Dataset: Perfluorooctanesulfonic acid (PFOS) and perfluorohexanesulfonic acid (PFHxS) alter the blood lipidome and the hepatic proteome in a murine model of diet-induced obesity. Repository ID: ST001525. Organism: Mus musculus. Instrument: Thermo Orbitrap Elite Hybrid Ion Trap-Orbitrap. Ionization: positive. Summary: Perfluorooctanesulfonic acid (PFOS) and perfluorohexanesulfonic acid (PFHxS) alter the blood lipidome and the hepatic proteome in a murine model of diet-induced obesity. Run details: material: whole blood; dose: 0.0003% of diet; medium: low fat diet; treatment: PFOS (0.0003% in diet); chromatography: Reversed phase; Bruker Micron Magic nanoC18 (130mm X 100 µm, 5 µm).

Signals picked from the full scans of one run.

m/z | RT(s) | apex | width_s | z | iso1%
441.152 | 2049 | 9.9e3 | 14 | - | -
387.250 | 2049 | 5.0e3 | 175 | - | -
415.069 | 2049 | 4.6e3 | 137 | - | -
425.215 | 2049 | 4.1e3 | 127 | - | -
402.117 | 2049 | 1.9e3 | 169 | - | -
427.246 | 2049 | 1.7e3 | 108 | - | -
350.238 | 2049 | 1.5e3 | 38 | - | -
363.917 | 2049 | 1.1e3 | 14 | - | -
437.303 | 2049 | 1.1e3 | 26 | - | -
353.100 | 2051 | 7.4e3 | 8 | - | -
371.316 | 2051 | 3.7e3 | 17 | - | -
352.267 | 2051 | 2.2e3 | 94 | - | -
474.039 | 2051 | 1.3e3 | 17 | - | -
388.065 | 2051 | 1.3e3 | 16 | - | -
427.230 | 2051 | 9.6e2 | 30 | - | -
421.256 | 2055 | 2.3e4 | 10 | 1 | 17
393.014 | 2055 | 2.1e4 | 20 | 1 | 11
389.112 | 2055 | 1.4e4 | 59 | 1 | 20
501.076 | 2055 | 6.4e3 | 14 | - | -
375.097 | 2055 | 5.6e3 | 13 | - | -
480.157 | 2055 | 5.1e3 | 121 | 1 | 33
381.262 | 2055 | 4.9e3 | 49 | - | -
447.099 | 2055 | 4.6e3 | 163 | - | -
401.266 | 2055 | 4.3e3 | 175 | - | -
353.040 | 2055 | 4.3e3 | 29 | - | -
363.252 | 2055 | 4.3e3 | 17 | - | -
373.220 | 2055 | 3.2e3 | 137 | - | -
359.182 | 2055 | 3.0e3 | 112 | - | -
367.074 | 2055 | 2.2e3 | 12 | - | -
418.150 | 2055 | 1.9e3 | 142 | - | -
401.058 | 2055 | 1.8e3 | 26 | - | -
387.235 | 2055 | 1.4e3 | 50 | - | -
416.134 | 2055 | 1.2e3 | 228 | - | -
363.214 | 2057 | 8.1e3 | 143 | 1 | 19
351.214 | 2057 | 7.0e3 | 109 | - | -
373.081 | 2057 | 5.0e3 | 202 | - | -
435.235 | 2057 | 3.5e3 | 145 | - | -
395.259 | 2057 | 3.0e3 | 160 | - | -
427.059 | 2057 | 2.0e3 | 169 | - | -
381.242 | 2057 | 1.5e3 | 180 | - | -
405.300 | 2057 | 1.4e3 | 34 | - | -
433.065 | 2057 | 1.3e3 | 25 | - | -
418.295 | 2057 | 1.1e3 | 16 | - | -
371.240 | 2058 | 4.5e3 | 20 | - | -
364.912 | 2058 | 3.3e3 | 140 | - | -
437.251 | 2058 | 2.4e3 | 181 | - | -
358.048 | 2058 | 1.4e3 | 37 | - | -
366.139 | 2058 | 1.2e3 | 44 | - | -
531.129 | 2061 | 1.5e4 | 14 | 1 | 30
365.170 | 2061 | 1.1e4 | 10 | - | -
429.246 | 2061 | 2.6e3 | 50 | - | -
469.197 | 2061 | 2.4e3 | 23 | - | -
545.343 | 2061 | 2.1e3 | 190 | - | -
459.078 | 2061 | 1.4e3 | 57 | - | -
446.296 | 2061 | 1.1e3 | 46 | - | -
449.096 | 2061 | 1.0e3 | 22 | - | -
463.303 | 2065 | 1.4e4 | 86 | 1 | 22
596.143 | 2065 | 4.2e3 | 16 | - | -
427.194 | 2065 | 4.0e3 | 63 | - | -
427.203 | 2065 | 2.1e3 | 62 | - | -
786.518 | 2065 | 2.0e3 | 164 | - | -
703.421 | 2065 | 1.9e3 | 182 | - | -
351.269 | 2065 | 1.6e3 | 243 | - | -
546.077 | 2065 | 1.5e3 | 17 | - | -
423.148 | 2065 | 1.2e3 | 98 | - | -
473.057 | 2065 | 1.1e3 | 21 | - | -
487.340 | 2065 | 1.1e3 | 21 | - | -
563.374 | 2067 | 4.3e3 | 17 | - | -
433.292 | 2067 | 3.2e3 | 164 | - | -
501.086 | 2067 | 3.1e3 | 93 | - | -
441.261 | 2067 | 3.0e3 | 177 | - | -
791.474 | 2067 | 2.1e3 | 168 | - | -
451.230 | 2067 | 1.6e3 | 133 | - | -
659.395 | 2067 | 1.5e3 | 169 | - | -
503.335 | 2067 | 1.3e3 | 18 | - | -
491.067 | 2067 | 1.1e3 | 45 | - | -
517.276 | 2067 | 1.1e3 | 22 | - | -
461.287 | 2071 | 8.2e3 | 179 | - | -
443.277 | 2071 | 6.4e3 | 186 | - | -
399.214 | 2071 | 2.9e3 | 106 | - | -
369.279 | 2071 | 2.8e3 | 140 | - | -
383.258 | 2071 | 2.6e3 | 183 | - | -
379.263 | 2071 | 2.0e3 | 156 | - | -
467.314 | 2071 | 1.4e3 | 15 | - | -
443.297 | 2071 | 1.2e3 | 89 | - | -
658.471 | 2071 | 1.1e3 | 17 | - | -
489.106 | 2074 | 5.1e3 | 124 | 1 | 25
543.327 | 2074 | 2.6e3 | 200 | - | -
747.447 | 2074 | 2.5e3 | 142 | - | -
576.328 | 2074 | 2.1e3 | 147 | - | -
501.317 | 2074 | 2.1e3 | 180 | - | -
425.251 | 2074 | 1.7e3 | 113 | - | -
830.545 | 2074 | 1.6e3 | 193 | - | -
432.129 | 2074 | 1.6e3 | 195 | - | -
499.303 | 2074 | 1.5e3 | 123 | - | -
473.271 | 2074 | 1.4e3 | 94 | - | -
384.329 | 2074 | 1.4e3 | 49 | - | -
448.099 | 2074 | 1.3e3 | 56 | - | -
385.292 | 2074 | 1.1e3 | 25 | - | -
415.087 | 2077 | 3.3e3 | 111 | - | -
